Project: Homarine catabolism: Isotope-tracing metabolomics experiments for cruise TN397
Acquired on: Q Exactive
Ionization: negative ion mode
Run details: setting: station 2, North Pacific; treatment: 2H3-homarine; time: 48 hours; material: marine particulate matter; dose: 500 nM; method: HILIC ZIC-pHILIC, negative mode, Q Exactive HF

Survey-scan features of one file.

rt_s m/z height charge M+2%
221 211.9114 9.8e4 - -
221 249.1784 7.9e4 - -
221 212.2362 7.8e4 - -
222 157.0149 4.9e5 - -
222 210.0591 2.6e5 - -
222 112.9981 2.2e5 - -
222 93.0193 1.3e5 - -
222 68.0242 1.2e5 - -
222 96.0192 1.1e5 - -
222 128.0091 8.4e4 - -
222 258.1459 7.5e4 - -
222 119.0352 6.7e4 - -
222 79.9562 5.5e4 - -
223 111.0076 6.6e4 - -
224 244.1304 1.5e5 - -
224 214.0801 1.4e5 - -
224 61.0270 1.2e5 - -
224 80.9156 1.0e5 - -
224 336.3276 7.9e4 - -
224 251.1040 7.5e4 - -
224 172.9572 6.6e4 - -
224 100.0029 9.9e4 - -
224 227.2014 6.2e4 - -
224 88.9869 5.2e4 - -
225 172.0621 2.4e5 - -
225 146.0714 2.0e5 - -
225 135.0554 1.7e5 - -
225 198.0781 1.5e5 - -
225 204.0885 8.9e4 - -
225 112.0141 7.8e4 - -
225 78.9177 7.7e4 - -
225 178.0616 7.1e4 - -
225 150.0299 6.5e4 - -
226 162.0776 2.0e5 - -
226 225.0889 1.1e5 - -
226 112.0505 7.2e4 - -
226 113.0233 5.9e4 - -
226 193.0725 5.1e4 - -
227 115.0025 7.9e4 - -
227 221.1544 5.8e4 - -
